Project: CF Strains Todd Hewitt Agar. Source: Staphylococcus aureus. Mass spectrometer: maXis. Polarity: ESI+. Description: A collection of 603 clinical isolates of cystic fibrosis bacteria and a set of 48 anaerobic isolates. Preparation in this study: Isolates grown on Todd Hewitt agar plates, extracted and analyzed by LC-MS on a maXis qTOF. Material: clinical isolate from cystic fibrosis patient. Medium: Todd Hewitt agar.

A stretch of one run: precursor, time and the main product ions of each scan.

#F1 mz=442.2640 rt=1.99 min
#m/z	相対強度
107.0533	190
116.0761	219
147.0773	633
159.0775	170
173.1220	173
191.0255	180
201.0857	175
244.1276	999
269.0640	206
353.0072	180

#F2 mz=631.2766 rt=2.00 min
#m/z	相対強度
127.0902	164
166.0522	222
200.1087	178
209.0948	229
243.1538	164
263.1039	937
298.1399	291
369.1722	300
374.1343	189
631.2722	999

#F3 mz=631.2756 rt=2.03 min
#m/z	相対強度
129.1059	167
166.0538	170
199.1041	207
244.1280	158
263.1058	999
264.1078	232
265.1046	201
369.1766	125
416.2285	126
631.2747	197

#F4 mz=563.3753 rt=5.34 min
#m/z	相対強度
141.1117	122
163.0432	113
169.1379	116
188.9991	104
194.1276	109
222.1135	114
264.1560	118
305.1518	107
341.2405	107
563.3784	999

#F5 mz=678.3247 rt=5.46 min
#m/z	相対強度
116.0713	248
183.1472	373
188.1174	153
211.1436	549
240.0359	178
310.0889	164
325.1319	747
329.1540	157
353.1216	999
450.1713	287

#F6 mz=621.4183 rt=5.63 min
#m/z	相対強度
131.0719	111
248.9161	94
317.2043	100
319.1510	108
339.1070	108
397.1993	101
519.1438	97
540.0013	125
586.2384	108
621.4179	999

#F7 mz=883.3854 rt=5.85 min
#m/z	相対強度
84.0798	109
432.1919	112
453.1868	999
454.1962	382
455.1879	130
481.0338	82
559.4191	99
616.2964	83
644.1570	88
875.9441	80

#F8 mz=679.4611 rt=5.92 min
#m/z	相対強度
140.0697	98
171.1135	94
181.1109	79
230.1152	83
248.8027	85
271.9472	83
437.1866	142
487.5036	85
521.8593	84
679.4565	999

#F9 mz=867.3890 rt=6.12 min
#m/z	相対強度
276.9502	51
351.0602	50
437.1919	206
438.1951	69
439.2141	46
453.1660	999
454.1670	310
455.1705	104
580.9554	46
622.9775	49

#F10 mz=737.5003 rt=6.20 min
#m/z	相対強度
121.0892	110
190.0990	110
302.9572	105
437.1904	405
437.7596	116
438.1995	229
439.2089	145
453.1615	220
516.4736	105
737.4999	999

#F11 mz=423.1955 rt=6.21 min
#m/z	相対強度
131.0034	129
134.9415	120
149.0070	116
156.0851	125
185.0730	125
185.1028	132
191.9426	158
233.0283	118
263.1550	120
423.1946	999

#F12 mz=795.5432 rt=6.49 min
#m/z	相対強度
86.0950	174
99.0829	126
182.9428	131
189.0208	161
497.9840	126
538.0456	137
666.1170	124
697.0889	122
792.5926	131
795.5408	999

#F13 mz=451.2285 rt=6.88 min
#m/z	相対強度
101.0556	143
123.1168	141
125.0945	126
133.1075	132
167.0220	134
284.8998	116
318.0294	134
345.2144	118
403.1720	134
451.2292	999

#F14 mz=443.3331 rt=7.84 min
#m/z	相対強度
126.0387	209
135.1193	185
176.0608	185
242.9486	174
283.2669	169
326.0087	171
437.9466	217
440.4003	214
441.3562	209
443.3319	999

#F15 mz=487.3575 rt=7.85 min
#m/z	相対強度
160.9505	110
164.9191	101
166.8650	120
265.8253	112
293.2406	113
297.1822	95
304.0098	95
369.1349	88
456.8886	95
487.3571	999

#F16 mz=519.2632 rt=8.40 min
#m/z	相対強度
172.0928	127
186.9142	146
318.0898	129
357.1500	140
363.1741	242
419.2395	124
421.2490	138
459.3319	127
517.3688	240
519.2559	999

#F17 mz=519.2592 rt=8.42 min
#m/z	相対強度
251.0782	84
257.0255	87
307.1042	146
307.1329	92
308.1116	145
363.1754	182
420.2697	109
504.1650	80
516.3566	86
519.2602	999

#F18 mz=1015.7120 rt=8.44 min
#m/z	相対強度
155.0685	50
343.9370	48
351.1712	54
355.2847	81
519.2631	60
604.3374	52
685.4326	999
686.4402	452
687.4441	170
688.4330	73

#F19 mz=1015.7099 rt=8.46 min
#m/z	相対強度
353.9743	39
534.4772	46
587.1418	41
635.7629	45
683.8826	41
685.4354	999
685.5250	60
686.4346	428
686.6094	39
687.4390	127

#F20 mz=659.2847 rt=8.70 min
#m/z	相対強度
57.0770	93
327.0695	107
383.1394	144
439.2030	232
495.2655	442
495.5171	96
551.3287	785
607.3885	312
615.6413	98
659.2873	999

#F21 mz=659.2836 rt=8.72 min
#m/z	相対強度
176.0662	134
383.1436	151
439.1993	301
495.2633	930
495.4142	148
551.3233	999
552.3198	146
607.3918	293
638.3023	209
659.2841	535

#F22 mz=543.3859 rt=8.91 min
#m/z	相対強度
109.1054	161
210.1151	157
221.2018	126
223.9957	139
310.8523	153
449.3023	144
451.3398	175
503.2638	133
540.5572	192
543.3821	999

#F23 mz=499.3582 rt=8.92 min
#m/z	相対強度
159.1325	93
219.1782	91
243.1225	84
258.9381	106
311.2976	85
335.2240	80
369.3570	77
388.2130	77
495.2508	101
499.3587	999

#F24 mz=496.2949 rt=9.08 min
#m/z	相対強度
123.0772	157
133.1007	134
138.0936	150
177.0544	145
267.0396	134
288.2113	143
301.2095	131
359.1290	162
487.3245	188
496.2921	999

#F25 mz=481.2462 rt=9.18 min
#m/z	相対強度
183.1391	74
184.8864	74
249.1822	77
275.0812	124
277.1714	81
293.1000	81
304.1694	76
425.1847	209
425.2395	83
481.2463	999

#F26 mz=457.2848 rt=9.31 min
#m/z	相対強度
164.1571	132
184.8869	202
216.2541	139
289.0959	496
345.1587	830
346.1579	280
401.2245	999
402.2225	280
411.2393	130
457.2783	171

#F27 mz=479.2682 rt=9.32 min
#m/z	相対強度
123.0463	63
166.0856	75
173.0121	64
251.1099	71
351.0191	72
389.0833	81
404.2385	62
424.9697	70
434.3730	63
479.2690	999

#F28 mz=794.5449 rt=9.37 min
#m/z	相対強度
130.1601	329
132.1017	144
495.2671	246
551.3304	329
552.3314	270
607.3900	999
608.3920	159
663.4489	762
664.4555	305
665.4587	298

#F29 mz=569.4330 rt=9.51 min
#m/z	相対強度
157.0992	297
184.9056	160
219.1754	353
220.1758	318
251.1420	393
307.2058	257
311.2933	193
348.9252	163
363.2670	653
569.4340	999

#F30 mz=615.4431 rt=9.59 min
#m/z	相対強度
96.0938	104
133.0864	202
136.0543	95
225.1420	95
254.2912	91
283.1902	83
289.2303	86
453.2368	88
471.4063	92
615.4422	999

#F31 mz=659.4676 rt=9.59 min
#m/z	相対強度
133.0871	152
153.0819	94
439.1985	306
495.2620	999
496.2692	153
551.2430	96
551.3261	609
552.3361	114
607.3886	538
659.4659	362

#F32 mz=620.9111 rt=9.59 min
#m/z	相対強度
89.0601	356
144.0777	508
166.0517	326
175.0912	282
292.2300	269
366.1499	256
371.2361	252
391.1983	269
594.2967	261
619.3613	999

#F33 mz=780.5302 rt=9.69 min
#m/z	相対強度
495.2577	246
551.3274	399
552.3366	157
607.3860	999
608.3949	308
609.4025	197
663.4498	709
664.4614	270
665.4570	181
777.5448	189

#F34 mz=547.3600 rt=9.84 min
#m/z	相対強度
135.1221	138
157.0449	110
157.0835	999
289.0421	115
301.1358	208
413.2671	480
417.2139	120
489.3277	111
534.5521	120
545.3958	146

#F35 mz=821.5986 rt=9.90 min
#m/z	相対強度
137.1048	118
200.1226	136
262.1437	128
293.6872	109
355.2177	138
371.2430	164
762.5067	114
818.6494	179
819.6426	116
821.5908	999

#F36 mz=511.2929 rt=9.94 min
#m/z	相対強度
109.1178	103
176.0635	110
200.2096	100
256.2610	136
256.2833	105
274.2804	122
283.2542	163
302.8119	103
508.3016	124
511.2913	999

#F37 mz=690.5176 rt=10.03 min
#m/z	相対強度
97.1070	396
115.0759	373
154.0777	258
175.0365	277
313.2745	269
467.2047	377
551.5019	892
654.4404	284
687.4448	642
690.5236	999

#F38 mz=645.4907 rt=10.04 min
#m/z	相対強度
133.0832	71
162.9088	71
191.0049	83
296.9807	75
310.1870	74
459.2979	94
477.4222	76
596.3068	75
642.4635	84
645.4928	999

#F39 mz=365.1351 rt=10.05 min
#m/z	相対強度
46.9186	594
119.0505	782
125.1345	724
132.1094	695
157.0754	637
161.0164	999
162.9037	652
192.0807	680
240.2331	550
260.7392	753

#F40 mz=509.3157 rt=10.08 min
#m/z	相対強度
180.1870	154
184.8875	154
256.2681	150
269.9814	150
283.2626	382
339.1366	169
339.2025	195
395.3041	166
507.3185	223
509.3140	999

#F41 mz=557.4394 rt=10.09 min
#m/z	相対強度
139.0556	60
244.2216	65
283.2652	66
289.1540	63
307.1489	64
389.2133	72
457.2793	114
554.8723	63
555.4344	83
557.4415	999

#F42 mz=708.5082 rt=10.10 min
#m/z	相対強度
155.1581	575
224.0647	751
357.0717	999
371.1557	725
373.0961	583
607.3925	910
608.3923	627
663.4492	689
683.5682	583
705.5267	645

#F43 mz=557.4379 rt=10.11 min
#m/z	相対強度
89.0628	62
101.0777	58
176.0587	59
225.1430	60
240.1594	56
389.2484	63
507.3445	58
550.6761	60
554.4332	58
557.4393	999

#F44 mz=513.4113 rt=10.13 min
#m/z	相対強度
90.0671	44
147.1136	53
256.2632	74
260.7140	51
274.2741	54
283.2631	74
360.2041	58
457.2841	66
510.3225	60
513.4125	999

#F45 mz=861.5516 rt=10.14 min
#m/z	相対強度
285.9127	294
415.1742	999
417.1719	254
471.2348	462
527.3027	945
581.2340	448
582.2465	337
637.3074	357
675.3438	283
861.5521	297

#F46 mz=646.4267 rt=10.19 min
#m/z	相対強度
157.1212	901
166.1214	358
224.1771	338
243.2093	333
284.8159	338
307.1657	318
431.2874	328
549.5284	338
643.4756	431
646.4225	999

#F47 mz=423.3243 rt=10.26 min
#m/z	相対強度
107.0851	47
185.1353	45
185.8880	46
221.0509	48
232.1370	45
252.1154	48
335.1423	48
340.1173	47
407.2917	94
423.3236	999

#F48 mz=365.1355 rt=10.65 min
#m/z	相対強度
116.0524	382
169.0938	469
183.1908	443
250.1781	487
256.2579	330
284.2954	374
293.9528	321
323.1689	391
349.3125	999
363.2693	356

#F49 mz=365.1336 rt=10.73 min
#m/z	相対強度
80.9486	539
96.0919	606
134.9990	618
135.1168	864
175.0149	539
198.9847	539
226.9563	629
246.2251	606
278.0254	640
284.3087	999

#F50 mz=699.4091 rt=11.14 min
#m/z	相対強度
117.0908	189
187.0695	147
310.8394	121
331.2151	136
589.3010	396
645.3607	552
646.3608	156
657.4393	134
697.4904	130
699.4102	999

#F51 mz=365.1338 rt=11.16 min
#m/z	相対強度
90.9819	591
102.0929	516
158.9663	677
166.1642	569
183.1896	548
184.1649	537
271.1699	440
352.4117	999
362.3213	580
363.1592	483

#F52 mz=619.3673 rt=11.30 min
#m/z	相対強度
163.0743	190
241.1037	204
282.8912	168
299.2333	182
399.1322	165
475.2459	187
573.3867	204
579.4825	171
616.5805	234
619.3625	999

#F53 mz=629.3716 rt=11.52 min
#m/z	相対強度
121.0606	91
176.0685	80
218.9364	86
226.9503	108
231.9701	77
265.1888	93
291.2386	103
497.1134	84
622.1172	77
629.3669	999

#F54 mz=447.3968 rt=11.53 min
#m/z	相対強度
94.0721	169
135.0013	156
176.0633	209
176.1001	145
213.0728	160
345.1432	142
357.2090	142
389.1369	149
445.2387	999
445.4019	276

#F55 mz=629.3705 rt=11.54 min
#m/z	相対強度
90.9764	37
342.7615	51
345.1912	33
352.3936	33
486.9717	36
613.6033	34
626.5516	44
627.4138	33
627.5605	39
629.3708	999

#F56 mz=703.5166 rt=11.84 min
#m/z	相対強度
161.0186	172
260.1548	181
474.3137	186
475.3109	222
530.3732	675
531.3835	174
532.3864	198
586.4325	999
587.4418	494
701.4320	231

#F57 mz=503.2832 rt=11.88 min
#m/z	相対強度
82.9880	148
103.0397	135
134.9995	148
176.0678	212
370.1027	130
399.2370	315
411.2794	139
459.3235	137
501.3623	226
503.2802	999

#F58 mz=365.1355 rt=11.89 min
#m/z	相対強度
90.9710	749
158.9649	765
161.0164	702
163.0535	874
186.8626	859
259.1335	999
301.8100	827
307.1206	671
312.1683	749
324.3282	749

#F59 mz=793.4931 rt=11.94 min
#m/z	相対強度
131.0357	132
175.1342	154
176.0668	144
206.1951	142
211.1312	142
281.1281	149
686.9719	140
707.4427	137
791.5148	137
793.4980	999

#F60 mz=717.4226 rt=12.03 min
#m/z	相対強度
115.0844	97
214.1310	98
412.8531	105
497.2786	999
498.2811	322
499.2840	138
577.5195	125
578.5244	110
630.4970	112
717.4199	275

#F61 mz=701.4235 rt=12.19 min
#m/z	相対強度
157.1222	149
218.9187	232
226.9542	206
235.1661	155
256.9484	130
487.8627	155
645.3631	241
698.9540	224
699.4500	167
701.4184	999

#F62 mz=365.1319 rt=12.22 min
#m/z	相対強度
90.9789	922
105.0302	571
158.9637	571
249.7777	560
283.2296	560
284.3247	790
351.3709	724
363.1971	999
363.3168	516
365.1265	538

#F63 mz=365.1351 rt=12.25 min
#m/z	相対強度
63.9621	545
90.9786	790
149.1335	472
166.0856	545
183.1851	527
184.1684	454
226.9540	563
253.0667	454
324.3210	999
363.2924	472

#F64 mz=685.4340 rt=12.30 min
#m/z	相対強度
149.0140	168
158.9640	295
216.9378	199
226.9507	278
242.2825	185
312.3006	168
385.1705	168
683.4157	191
683.9337	180
685.4340	999

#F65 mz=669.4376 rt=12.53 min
#m/z	相対強度
135.0029	141
218.1292	150
229.1517	139
283.2625	135
311.1929	128
467.1536	154
531.4224	128
646.4407	135
667.5998	178
669.4410	999

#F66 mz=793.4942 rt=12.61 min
#m/z	相対強度
130.1576	269
177.1179	158
312.0362	172
452.2168	153
466.2920	148
516.8472	131
536.4081	148
688.9079	165
791.5451	145
793.4940	999

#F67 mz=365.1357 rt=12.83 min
#m/z	相対強度
100.8799	856
123.1169	908
135.0018	856
161.0190	688
166.1599	791
169.0475	908
217.1290	765
251.2139	739
300.9128	843
335.1829	999

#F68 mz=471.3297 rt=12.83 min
#m/z	相対強度
172.1143	155
175.0261	157
200.2240	142
224.9878	157
230.2482	135
268.8422	135
330.2009	135
372.1707	133
469.8124	169
471.3262	999

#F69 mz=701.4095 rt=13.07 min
#m/z	相対強度
302.0623	101
312.2914	108
314.0927	99
408.7558	103
646.4102	107
669.4366	103
698.9575	108
699.3856	126
699.4937	108
701.4070	999

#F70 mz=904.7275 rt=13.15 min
#m/z	相対強度
241.1035	87
241.1752	141
242.2830	999
243.2873	263
243.9384	84
244.2900	96
607.3844	127
608.3837	152
663.4495	300
664.4518	105

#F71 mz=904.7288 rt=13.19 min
#m/z	相対強度
226.9517	69
242.2827	999
243.2859	232
362.9268	63
430.9164	93
607.3902	85
608.3892	75
663.4537	178
664.4546	72
904.7200	66

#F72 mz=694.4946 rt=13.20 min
#m/z	相対強度
226.9498	506
495.2673	385
496.2688	345
551.3267	562
551.5020	210
552.3465	249
607.3914	999
608.3907	540
663.4543	434
664.4564	301

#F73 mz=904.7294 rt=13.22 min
#m/z	相対強度
226.9489	132
242.2834	999
243.2858	331
247.1655	90
362.9231	134
430.9125	171
607.3869	99
608.3965	148
663.4548	160
664.4570	148
